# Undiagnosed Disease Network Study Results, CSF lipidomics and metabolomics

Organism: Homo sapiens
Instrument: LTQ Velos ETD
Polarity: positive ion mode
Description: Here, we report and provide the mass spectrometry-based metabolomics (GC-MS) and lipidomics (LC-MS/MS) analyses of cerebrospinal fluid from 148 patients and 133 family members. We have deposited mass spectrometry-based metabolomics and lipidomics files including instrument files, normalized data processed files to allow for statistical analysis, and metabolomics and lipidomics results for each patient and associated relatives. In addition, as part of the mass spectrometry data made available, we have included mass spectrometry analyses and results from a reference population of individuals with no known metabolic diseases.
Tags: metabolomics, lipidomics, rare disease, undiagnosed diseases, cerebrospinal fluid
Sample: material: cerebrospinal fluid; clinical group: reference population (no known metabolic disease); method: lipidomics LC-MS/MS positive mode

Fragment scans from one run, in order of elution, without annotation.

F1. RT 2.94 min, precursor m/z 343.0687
'197.078': 6
'205.142': 5
'210.987': 7
'227.079': 5
'240.289': 9
'243.104': 7
'255.161': 11
'261.060': 10
'271.187': 5
'283.141': 9
'285.239': 5
'300.237': 9
'301.138': 6
'307.195': 7
'311.016': 100
'324.385': 11
'325.285': 43
'326.296': 9

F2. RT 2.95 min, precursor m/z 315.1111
'146.018': 9
'165.135': 9
'187.082': 8
'197.122': 9
'209.146': 14
'226.261': 29
'244.238': 12
'255.133': 41
'268.172': 37
'269.128': 40
'271.188': 12
'279.239': 9
'282.196': 18
'283.236': 55
'287.255': 11
'296.314': 13
'297.177': 100
'298.236': 14

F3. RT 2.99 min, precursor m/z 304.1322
'133.137': 3
'145.110': 2
'146.185': 2
'161.142': 1
'201.956': 1
'206.158': 1
'243.160': 2
'244.235': 2
'257.265': 2
'258.304': 2
'261.050': 1
'269.147': 1
'271.143': 5
'272.081': 8
'285.043': 5
'286.306': 10
'287.199': 5
'304.130': 100

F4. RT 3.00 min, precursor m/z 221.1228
'145.085': 1
'161.102': 1
'164.101': 1
'187.084': 1
'188.090': 17
'189.096': 37
'221.123': 100

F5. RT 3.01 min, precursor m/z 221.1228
'135.039': 3
'145.119': 2
'161.200': 10
'163.079': 6
'165.082': 5
'175.215': 7
'177.127': 3
'178.180': 7
'179.223': 6
'187.036': 5
'188.086': 73
'189.089': 100
'193.167': 13
'203.108': 39
'204.124': 3

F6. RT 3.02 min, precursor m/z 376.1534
'209.142': 17
'224.216': 16
'256.059': 69
'290.992': 17
'294.142': 26
'299.244': 18
'300.243': 22
'306.243': 34
'315.302': 24
'316.197': 69
'317.177': 16
'319.058': 23
'333.149': 18
'341.146': 19
'343.174': 48
'344.220': 100
'358.231': 74
'359.156': 56

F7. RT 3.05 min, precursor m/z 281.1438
'204.107': 2
'205.095': 16
'206.082': 16
'220.085': 9
'221.096': 19
'248.123': 51
'249.078': 100
'263.196': 4

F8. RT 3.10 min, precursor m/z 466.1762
'337.025': 19
'393.087': 100
'449.149': 9

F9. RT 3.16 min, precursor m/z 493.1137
'285.208': 20
'355.202': 25
'373.088': 21
'408.930': 24
'410.825': 42
'431.294': 16
'433.199': 46
'434.196': 43
'435.202': 100
'447.294': 16
'448.840': 26
'451.176': 22
'456.482': 23
'457.225': 25
'461.232': 36
'463.269': 16
'474.401': 60
'475.395': 100

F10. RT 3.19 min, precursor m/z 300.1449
'100.107': 5
'143.147': 4
'145.087': 5
'146.154': 33
'154.194': 7
'201.152': 5
'240.125': 10
'241.133': 53
'242.132': 9
'243.129': 4
'254.224': 5
'258.150': 5
'264.283': 5
'265.146': 4
'268.133': 54
'272.227': 100
'282.220': 41
'283.229': 38

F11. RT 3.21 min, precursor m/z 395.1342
'113.128': 14
'185.061': 32
'201.077': 18
'215.068': 9
'224.228': 13
'239.083': 17
'243.086': 58
'253.127': 10
'275.194': 25
'277.103': 12
'301.114': 30
'319.118': 100
'331.135': 11
'333.185': 11
'351.121': 9
'362.262': 14
'363.125': 44
'377.079': 56

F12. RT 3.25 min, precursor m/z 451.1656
'331.121': 4
'387.180': 51
'395.050': 100
'433.136': 47

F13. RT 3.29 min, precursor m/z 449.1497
'128.954': 2
'147.117': 2
'260.993': 16
'269.131': 2
'337.024': 58
'393.087': 100
'449.146': 19

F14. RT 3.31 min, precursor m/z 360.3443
'111.976': 22
'116.053': 49
'128.954': 100
'147.987': 23
'164.923': 20
'188.115': 60
'205.106': 37
'217.926': 22
'220.137': 21
'220.971': 36
'235.964': 27
'278.908': 35
'284.115': 25
'300.216': 22
'300.835': 88
'329.088': 26
'330.847': 31
'342.200': 23

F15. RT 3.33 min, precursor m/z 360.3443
'223.238': 13
'272.088': 13
'274.852': 19
'300.326': 44
'301.101': 44
'302.251': 91
'303.166': 22
'315.328': 17
'316.273': 10
'317.231': 14
'318.370': 14
'319.090': 12
'325.104': 24
'328.240': 100
'329.174': 25
'332.194': 14
'342.129': 82
'343.158': 81

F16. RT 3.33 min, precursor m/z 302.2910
'143.082': 46
'144.066': 4
'145.072': 100
'162.099': 8
'270.264': 6
'285.264': 2

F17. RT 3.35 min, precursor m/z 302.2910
'143.060': 27
'145.080': 42
'217.143': 2
'242.240': 3
'270.222': 37
'284.257': 11
'285.214': 100

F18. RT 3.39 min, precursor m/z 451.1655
'331.166': 5
'387.185': 52
'394.185': 2
'395.104': 100
'433.150': 43

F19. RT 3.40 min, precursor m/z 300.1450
'169.196': 4
'214.749': 4
'224.086': 4
'226.283': 6
'227.190': 4
'237.080': 8
'239.086': 5
'240.183': 19
'241.057': 6
'242.267': 6
'257.268': 5
'258.130': 7
'264.172': 28
'268.147': 100
'269.226': 22
'272.261': 7
'282.215': 32
'283.190': 27

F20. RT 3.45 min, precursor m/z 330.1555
'145.162': 10
'186.189': 45
'207.226': 21
'245.015': 19
'256.323': 13
'266.897': 13
'268.309': 12
'270.174': 62
'272.261': 73
'273.004': 12
'294.175': 18
'295.331': 11
'297.244': 12
'298.336': 48
'302.059': 16
'311.252': 33
'312.207': 100
'313.198': 63

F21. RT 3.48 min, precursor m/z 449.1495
'147.118': 2
'260.993': 17
'269.130': 3
'337.024': 59
'393.087': 100
'449.146': 20

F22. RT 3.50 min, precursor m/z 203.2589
'128.954': 7
'133.102': 1
'143.030': 2
'144.033': 2
'147.116': 2
'161.096': 2
'161.133': 2
'175.112': 2
'185.134': 2
'186.233': 63
'203.259': 100

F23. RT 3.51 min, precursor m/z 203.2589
'63.074': 100
'133.114': 3
'142.974': 19
'147.152': 3
'161.130': 9
'162.076': 2
'185.202': 15

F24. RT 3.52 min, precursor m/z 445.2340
'113.084': 21
'119.154': 19
'128.954': 44
'145.105': 67
'204.942': 52
'205.204': 21
'208.824': 23
'300.145': 100
'316.188': 24
'329.049': 22
'385.666': 24

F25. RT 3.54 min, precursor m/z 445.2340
'271.283': 6
'313.166': 8
'341.096': 6
'359.959': 9
'360.906': 9
'363.021': 8
'384.996': 21
'385.713': 8
'387.310': 76
'388.997': 6
'409.245': 9
'410.139': 5
'413.234': 17
'426.453': 7
'427.258': 58
'428.255': 100
'429.088': 67
'436.688': 11

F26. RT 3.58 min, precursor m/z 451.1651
'331.112': 3
'387.152': 48
'395.046': 100
'433.118': 44

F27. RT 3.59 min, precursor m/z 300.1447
'132.099': 15
'146.113': 10
'160.167': 15
'215.135': 8
'228.176': 9
'229.155': 9
'240.159': 32
'241.077': 16
'242.162': 15
'254.210': 15
'255.250': 8
'257.190': 12
'264.187': 25
'265.257': 10
'268.148': 97
'272.133': 22
'282.149': 100
'283.169': 44

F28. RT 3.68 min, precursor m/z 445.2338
'271.152': 4
'325.078': 3
'333.073': 4
'355.222': 2
'357.067': 3
'360.200': 3
'362.968': 6
'385.044': 15
'387.354': 4
'401.249': 3
'403.178': 2
'409.232': 4
'413.317': 5
'427.309': 18
'428.277': 100
'429.127': 24
'436.659': 7

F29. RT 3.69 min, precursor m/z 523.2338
'211.103': 3
'433.283': 3
'438.125': 2
'463.069': 22
'464.163': 5
'465.165': 100
'467.181': 3
'470.423': 2
'479.341': 2
'481.134': 2
'486.996': 2
'504.705': 4
'505.377': 11
'506.270': 12

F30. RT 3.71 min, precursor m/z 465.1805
'331.113': 4
'377.096': 3
'387.187': 66
'408.369': 3
'409.125': 36
'433.129': 100
'433.857': 3

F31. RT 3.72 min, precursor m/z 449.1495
'147.117': 3
'181.063': 8
'260.993': 19
'269.131': 19
'337.024': 61
'353.188': 12
'371.199': 7
'392.111': 11
'393.086': 100
'399.150': 5
'449.143': 22

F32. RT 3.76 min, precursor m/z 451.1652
'331.140': 4
'377.016': 3
'387.155': 52
'395.061': 100
'433.118': 45

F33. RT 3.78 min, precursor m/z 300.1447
'132.164': 43
'146.122': 13
'160.124': 47
'212.091': 10
'225.179': 14
'226.129': 11
'228.094': 14
'240.258': 12
'241.076': 19
'242.161': 21
'254.221': 12
'257.090': 9
'258.209': 12
'268.164': 95
'272.282': 20
'282.250': 100
'283.182': 44
'285.045': 9

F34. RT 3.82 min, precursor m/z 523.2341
'107.874': 47
'146.994': 40
'154.954': 44
'212.833': 39
'214.237': 40
'218.191': 35
'260.189': 41
'301.233': 37
'331.133': 50
'387.192': 72
'433.157': 100
'463.174': 50
'465.184': 98
'502.102': 45

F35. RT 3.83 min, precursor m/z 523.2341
'463.103': 14
'465.149': 100
'466.962': 3
'487.349': 3
'491.462': 3
'504.731': 2
'505.431': 8
'506.279': 4
'514.826': 2

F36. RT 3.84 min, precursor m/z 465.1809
'331.116': 4
'377.061': 3
'387.173': 66
'409.065': 37
'433.144': 100
'433.776': 3

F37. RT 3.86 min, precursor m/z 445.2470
'362.994': 3
'385.127': 5
'387.118': 3
'413.313': 4
'426.197': 3
'427.283': 54
'428.286': 100
'429.017': 13

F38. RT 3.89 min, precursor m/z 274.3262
'116.101': 2
'134.134': 100
'256.316': 20
'274.327': 22

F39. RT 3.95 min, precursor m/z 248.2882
'108.096': 62
'109.102': 100
'216.262': 10
'230.278': 2
'248.288': 8

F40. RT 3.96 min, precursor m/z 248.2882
'108.092': 30
'109.106': 46
'216.244': 100
'230.236': 3

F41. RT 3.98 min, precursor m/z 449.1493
'147.117': 5
'163.016': 3
'260.993': 34
'337.024': 60
'369.185': 2
'379.180': 2
'391.106': 3
'392.111': 26
'393.083': 100
'393.121': 44

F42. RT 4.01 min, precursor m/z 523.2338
'156.078': 42
'156.839': 38
'176.224': 34
'243.756': 34
'288.109': 40
'389.369': 36
'433.153': 79
'463.170': 94
'465.185': 100
'471.237': 46
'508.255': 40
'518.508': 40
'520.633': 36

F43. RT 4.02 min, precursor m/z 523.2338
'463.184': 14
'465.129': 100
'487.318': 3
'488.413': 2
'505.168': 15
'506.173': 13
'517.458': 3

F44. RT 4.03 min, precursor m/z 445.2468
'276.836': 3
'300.118': 3
'315.199': 6
'355.241': 4
'363.018': 3
'364.007': 3
'383.358': 2
'384.809': 5
'387.236': 3
'389.267': 5
'399.299': 2
'409.158': 7
'413.290': 4
'426.155': 5
'427.365': 32
'428.256': 100
'429.095': 18
'429.741': 2

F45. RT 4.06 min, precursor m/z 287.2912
'104.025': 9
'128.122': 11
'147.083': 100
'159.191': 3
'269.184': 3

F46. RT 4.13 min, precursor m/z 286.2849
'104.081': 12
'128.045': 14
'130.145': 2
'146.092': 12
'147.082': 100
'201.078': 14
'268.309': 4

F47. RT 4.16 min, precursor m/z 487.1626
'244.250': 100
'405.196': 19
'406.337': 25
'427.192': 18
'429.113': 18
'431.210': 56
'440.024': 25
'455.219': 24
'469.268': 48
'482.047': 15

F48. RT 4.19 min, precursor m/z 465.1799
'331.140': 4
'377.080': 2
'387.197': 64
'409.076': 41
'433.151': 100
'433.754': 3

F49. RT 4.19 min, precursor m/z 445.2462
'315.238': 4
'319.248': 2
'333.108': 2
'360.424': 3
'385.048': 2
'387.228': 5
'409.357': 5
'413.274': 2
'427.269': 60
'428.325': 100
'429.066': 9

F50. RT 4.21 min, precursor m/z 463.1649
'275.009': 11
'351.040': 17
'407.103': 100
'463.166': 35

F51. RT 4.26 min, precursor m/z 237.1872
'86.118': 100
'87.096': 59

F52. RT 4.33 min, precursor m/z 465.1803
'331.100': 4
'377.100': 3
'387.167': 59
'409.077': 56
'433.116': 100

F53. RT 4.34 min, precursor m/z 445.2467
'177.031': 13
'198.974': 18
'273.315': 13
'284.206': 17
'313.385': 13
'327.157': 12
'331.357': 21
'333.122': 11
'349.371': 21
'355.244': 16
'359.423': 22
'369.054': 12
'385.207': 12
'426.273': 17
'427.198': 94
'428.517': 47
'429.160': 100
'429.948': 27

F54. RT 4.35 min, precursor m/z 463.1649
'275.009': 9
'351.040': 18
'407.103': 100
'463.165': 30

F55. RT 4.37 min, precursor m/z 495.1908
'313.104': 2
'369.138': 15
'439.084': 100
'439.744': 4

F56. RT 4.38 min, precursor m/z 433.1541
'321.006': 18
'347.072': 4
'377.058': 100
'377.701': 3
'388.130': 3
'396.260': 2
'414.260': 2

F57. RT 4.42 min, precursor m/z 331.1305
'83.118': 11
'101.068': 4
'174.989': 73
'181.082': 7
'226.962': 8
'231.014': 39
'271.262': 3
'275.032': 100
'301.143': 2
'303.271': 4
'313.178': 7
'331.129': 23

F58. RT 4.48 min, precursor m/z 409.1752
'245.158': 3
'331.172': 64
'351.111': 8
'352.092': 13
'353.070': 13
'377.076': 100
'391.371': 3

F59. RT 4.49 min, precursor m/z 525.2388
'419.235': 3
'453.153': 7
'465.243': 23
'466.250': 55
'467.236': 41
'469.074': 37
'480.435': 2
'483.292': 15
'489.064': 3
'492.859': 3
'507.153': 3
'516.181': 100
'516.802': 23

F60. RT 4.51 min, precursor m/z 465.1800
'331.112': 4
'377.078': 3
'387.167': 65
'409.102': 24
'433.099': 100
'433.775': 2
